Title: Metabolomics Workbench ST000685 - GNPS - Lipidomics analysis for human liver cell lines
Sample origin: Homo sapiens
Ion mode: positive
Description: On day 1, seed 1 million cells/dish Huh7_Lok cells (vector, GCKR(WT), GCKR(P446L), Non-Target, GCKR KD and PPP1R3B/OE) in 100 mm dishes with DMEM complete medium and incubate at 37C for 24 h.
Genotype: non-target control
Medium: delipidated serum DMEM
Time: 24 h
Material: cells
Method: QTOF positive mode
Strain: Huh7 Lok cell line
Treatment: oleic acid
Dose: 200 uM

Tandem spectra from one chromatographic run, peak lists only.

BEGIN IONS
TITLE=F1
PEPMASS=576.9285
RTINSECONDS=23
576.929 100
517.120 1
495.127 3
495.018 4
494.963 2
478.986 3
413.109 3
413.049 5
412.959 2
344.983 3
341.138 2
340.958 12
331.012 3
330.955 3
314.982 4
268.997 5
259.093 2
258.956 43
249.047 2
249.011 2
186.994 2
166.950 3
150.976 2
104.992 8
END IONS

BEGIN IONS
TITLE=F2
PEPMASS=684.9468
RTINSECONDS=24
684.947 100
602.945 18
520.975 2
520.943 4
448.979 22
439.129 2
438.937 16
433.004 20
422.961 2
366.975 13
351.002 3
284.971 62
268.998 39
202.969 21
186.994 15
120.965 4
END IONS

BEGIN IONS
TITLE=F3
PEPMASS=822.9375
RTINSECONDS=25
822.937 100
763.087 2
762.904 7
741.123 3
741.040 2
740.931 4
702.936 3
659.247 4
659.141 2
659.085 3
659.034 5
658.966 3
658.938 2
587.206 3
586.971 23
577.060 2
577.048 2
576.967 2
571.230 2
571.141 2
571.074 2
560.997 2
508.984 2
505.139 3
504.967 7
495.125 2
489.090 2
479.107 2
423.135 3
422.964 28
407.170 2
351.000 6
341.085 2
331.122 2
268.998 43
186.994 13
END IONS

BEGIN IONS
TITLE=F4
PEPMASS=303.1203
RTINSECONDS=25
303.117 100
286.133 7
285.150 7
256.132 9
225.080 4
221.112 6
221.082 6
221.020 10
220.998 6
220.970 22
220.947 10
202.969 18
175.109 4
149.057 8
138.937 37
136.941 11
121.101 5
104.993 6
100.036 3
62.982 9
59.065 3
END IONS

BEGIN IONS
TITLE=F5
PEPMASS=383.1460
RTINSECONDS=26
301.140 100
300.945 5
218.941 3
136.939 8
END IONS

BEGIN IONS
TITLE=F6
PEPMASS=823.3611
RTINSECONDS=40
823.373 31
437.193 100
409.163 16
376.260 8
END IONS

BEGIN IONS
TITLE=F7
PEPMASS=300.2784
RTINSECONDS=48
300.278 100
283.263 1
283.234 1
283.222 8
283.199 2
283.179 10
283.138 1
282.213 4
282.168 4
275.198 6
268.190 2
265.216 4
265.180 2
264.231 3
263.734 6
261.180 4
256.264 4
247.206 3
236.173 2
235.166 12
227.190 2
219.203 2
209.150 9
180.980 2
159.060 1
153.088 1
141.145 5
140.143 28
139.072 1
133.084 2
130.935 2
127.071 2
123.119 2
89.058 1
58.067 31
57.079 2
END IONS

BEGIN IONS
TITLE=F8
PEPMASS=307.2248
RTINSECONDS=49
307.225 100
289.218 8
289.201 3
219.143 3
219.133 4
213.051 4
187.027 1
175.134 4
173.133 3
163.072 2
121.102 5
121.027 2
117.092 3
END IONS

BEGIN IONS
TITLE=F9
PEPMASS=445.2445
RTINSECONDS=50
445.245 100
429.087 1
428.893 1
102.126 1
59.062 29
END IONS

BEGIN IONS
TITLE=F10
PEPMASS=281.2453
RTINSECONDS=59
245.221 4
207.089 12
206.090 5
180.976 3
151.027 100
150.025 77
149.022 49
121.027 4
END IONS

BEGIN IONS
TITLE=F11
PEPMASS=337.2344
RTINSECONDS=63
337.233 100
305.210 5
277.184 3
256.262 1
234.957 2
216.953 8
216.946 5
174.935 2
149.058 1
135.121 2
123.080 1
98.974 1
59.063 14
END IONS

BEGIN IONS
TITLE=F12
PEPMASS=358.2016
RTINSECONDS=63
358.199 75
341.267 11
341.226 12
341.092 73
317.146 6
316.251 5
313.142 42
309.246 14
285.237 10
274.977 33
263.237 4
256.963 100
247.050 9
229.037 6
214.955 6
205.084 18
198.965 6
193.121 4
149.023 19
121.099 4
91.055 10
END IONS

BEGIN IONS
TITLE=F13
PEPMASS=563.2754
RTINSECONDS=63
563.268 100
442.996 10
88.112 2
59.063 20
END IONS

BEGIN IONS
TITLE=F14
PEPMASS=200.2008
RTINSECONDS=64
200.200 16
159.031 9
140.001 14
116.985 6
98.976 100
71.952 5
54.987 6
END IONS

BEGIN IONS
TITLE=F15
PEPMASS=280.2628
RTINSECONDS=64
206.088 12
205.085 3
150.026 98
149.022 100
122.030 4
121.028 5
57.072 3
END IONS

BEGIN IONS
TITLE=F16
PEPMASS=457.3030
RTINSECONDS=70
457.302 100
439.349 2
422.293 1
399.250 9
397.162 3
396.932 4
396.905 2
374.971 2
374.939 3
299.163 2
272.902 1
226.179 2
190.916 2
169.020 2
133.100 2
59.063 35
END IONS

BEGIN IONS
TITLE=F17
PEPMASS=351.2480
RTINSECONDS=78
351.249 100
333.281 5
319.224 7
316.942 2
309.170 3
291.191 1
291.163 18
279.197 1
279.093 1
269.203 2
268.999 1
263.155 1
251.123 1
151.075 1
149.094 1
149.028 1
128.952 1
125.094 1
69.072 1
END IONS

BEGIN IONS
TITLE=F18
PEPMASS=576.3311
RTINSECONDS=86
576.331 100
559.393 2
533.243 2
518.324 5
516.246 2
499.323 2
496.425 4
459.246 3
413.287 2
102.131 2
88.112 49
END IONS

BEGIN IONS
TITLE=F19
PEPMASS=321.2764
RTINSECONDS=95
321.276 100
261.181 3
219.175 2
209.150 55
200.970 3
139.071 8
127.072 4
END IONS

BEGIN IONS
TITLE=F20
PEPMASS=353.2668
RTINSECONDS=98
353.266 58
335.294 3
321.277 3
311.190 31
293.178 100
189.126 3
175.106 7
121.027 4
74.096 4
END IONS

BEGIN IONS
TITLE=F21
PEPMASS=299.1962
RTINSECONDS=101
299.194 100
283.190 4
268.259 2
267.233 2
257.962 2
243.061 8
241.014 2
209.073 2
186.999 34
183.107 2
153.010 3
130.937 25
123.115 2
96.950 4
95.083 1
83.087 2
81.069 2
80.949 2
79.054 1
59.060 2
57.074 3
END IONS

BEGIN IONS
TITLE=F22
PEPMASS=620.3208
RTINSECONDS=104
620.324 100
618.341 1
602.363 1
576.140 1
560.302 11
560.184 1
546.352 1
544.341 1
533.350 2
525.897 2
525.223 1
504.275 8
501.228 4
475.214 2
457.203 3
445.200 4
441.210 1
415.229 1
339.223 1
321.212 2
296.052 1
282.044 1
184.076 2
162.945 2
104.107 4
88.115 1
END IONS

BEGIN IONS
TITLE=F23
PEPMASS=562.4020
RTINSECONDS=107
562.400 100
521.167 3
520.197 7
517.258 8
503.238 21
502.277 9
502.184 34
501.188 8
482.402 3
399.294 4
344.190 2
343.195 1
327.288 1
119.083 5
105.072 1
88.113 25
59.064 7
END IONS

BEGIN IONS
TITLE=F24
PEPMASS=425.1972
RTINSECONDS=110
425.198 100
408.340 20
408.295 1
408.261 9
407.358 1
407.333 1
407.255 1
393.268 1
383.182 2
367.262 2
367.213 1
365.162 1
364.997 1
343.193 2
291.158 1
254.255 2
240.150 1
239.145 1
156.012 1
155.011 3
151.094 1
149.021 1
89.059 1
88.110 1
81.071 1
71.087 1
59.061 1
END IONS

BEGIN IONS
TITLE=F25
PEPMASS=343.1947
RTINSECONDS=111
343.193 100
327.077 2
327.011 1
325.276 2
325.227 1
302.143 27
301.160 3
301.140 4
285.168 1
282.977 9
261.108 1
240.234 2
211.073 1
174.974 1
165.022 2
163.074 12
157.009 2
139.001 4
105.033 6
105.002 2
88.114 1
56.969 2
END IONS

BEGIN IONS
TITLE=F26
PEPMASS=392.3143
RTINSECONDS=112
392.313 100
374.304 7
357.289 1
334.171 1
332.004 1
320.914 1
319.298 1
290.206 3
280.161 2
276.193 13
271.944 1
262.176 15
254.253 1
250.181 1
236.161 2
221.173 4
220.167 2
178.120 1
168.034 3
167.035 2
150.092 1
150.025 14
149.022 21
94.026 2
88.119 1
81.021 3
71.090 1
END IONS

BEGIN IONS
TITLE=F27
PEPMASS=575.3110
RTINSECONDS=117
575.311 100
558.414 1
517.375 1
517.362 3
515.360 1
493.212 1
473.264 14
451.224 1
412.311 1
340.291 1
327.295 4
297.242 7
280.164 1
279.157 3
271.260 1
186.086 1
184.070 1
149.024 1
146.981 1
104.106 1
59.063 14
END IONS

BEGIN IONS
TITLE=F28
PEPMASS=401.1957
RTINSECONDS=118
401.196 100
341.108 7
341.091 31
340.957 4
337.207 4
319.191 16
284.265 11
111.080 3
89.112 4
59.061 6
END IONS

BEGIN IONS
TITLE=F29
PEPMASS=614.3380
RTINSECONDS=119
614.339 69
597.452 4
554.320 10
532.337 100
473.264 44
451.219 28
415.254 6
327.290 3
104.107 22
END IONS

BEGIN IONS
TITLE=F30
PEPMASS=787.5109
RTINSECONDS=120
787.511 29
534.342 4
533.341 60
532.338 100
474.267 10
473.263 25
104.106 5
END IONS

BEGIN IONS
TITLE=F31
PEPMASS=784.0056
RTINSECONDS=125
784.003 100
781.996 1
781.937 1
781.459 1
767.531 1
767.505 1
766.543 2
729.340 1
724.303 2
724.265 1
724.238 4
724.174 1
702.297 1
681.162 2
672.285 1
628.275 1
621.137 3
621.086 1
619.205 1
600.498 1
563.177 1
548.307 2
533.348 1
532.337 4
529.828 3
529.329 7
510.353 2
493.348 1
492.346 3
446.206 1
328.298 1
309.268 1
308.267 1
307.261 1
184.072 2
104.108 6
END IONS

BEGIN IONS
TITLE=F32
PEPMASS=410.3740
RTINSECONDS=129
410.374 100
393.356 3
393.336 4
393.257 3
392.355 12
392.315 3
387.171 2
369.211 10
369.149 2
364.296 2
352.318 2
350.214 2
332.858 2
309.174 2
309.079 2
262.982 2
210.138 4
197.129 2
132.135 3
88.113 3
59.062 59
END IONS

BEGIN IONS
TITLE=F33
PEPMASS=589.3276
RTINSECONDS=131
589.328 100
554.374 1
529.240 2
529.157 1
529.050 1
527.846 2
527.173 1
487.192 1
426.338 1
426.328 1
316.151 1
315.148 1
311.254 2
185.076 1
119.085 1
59.062 12
END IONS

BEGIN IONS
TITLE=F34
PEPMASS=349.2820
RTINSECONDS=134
349.282 100
332.939 1
332.282 1
331.951 2
331.262 1
314.926 2
307.212 2
296.916 1
289.202 2
286.894 2
267.160 1
267.019 1
244.889 2
226.870 1
177.074 1
149.054 1
END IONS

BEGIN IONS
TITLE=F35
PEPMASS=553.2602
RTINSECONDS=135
553.255 100
536.352 1
493.370 1
493.248 1
493.214 2
493.169 2
493.142 1
493.111 1
471.197 1
433.121 1
432.289 3
419.187 4
296.197 1
295.190 1
187.148 1
126.033 1
122.072 4
END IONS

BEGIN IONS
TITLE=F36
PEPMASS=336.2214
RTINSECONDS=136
336.222 4
319.297 12
318.279 3
313.207 43
295.196 100
268.262 3
151.094 9
150.026 5
149.023 5
END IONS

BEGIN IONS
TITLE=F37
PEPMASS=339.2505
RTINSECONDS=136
339.249 100
321.281 6
321.194 2
311.303 10
310.280 2
307.264 6
293.293 3
289.246 2
283.176 1
282.278 19
280.261 2
279.220 8
279.054 9
274.973 4
256.963 20
239.237 1
197.082 1
158.995 3
149.132 1
149.056 1
147.114 1
137.129 1
135.113 1
114.973 1
114.961 2
98.976 3
97.066 1
81.068 1
79.054 1
73.077 2
72.046 2
71.087 1
60.083 1
59.066 1
57.071 1
57.037 1
END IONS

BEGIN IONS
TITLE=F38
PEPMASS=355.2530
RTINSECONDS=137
355.251 4
331.217 4
323.257 4
313.203 39
295.194 100
245.226 5
END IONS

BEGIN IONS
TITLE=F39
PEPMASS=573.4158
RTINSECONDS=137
573.417 86
513.288 5
513.237 9
513.202 9
513.164 9
513.117 4
513.068 5
471.194 41
453.181 100
426.318 6
398.302 5
261.040 3
END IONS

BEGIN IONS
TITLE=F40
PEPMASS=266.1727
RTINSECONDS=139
266.173 100
206.087 5
183.014 4
150.025 36
149.022 30
122.032 2
59.053 2
END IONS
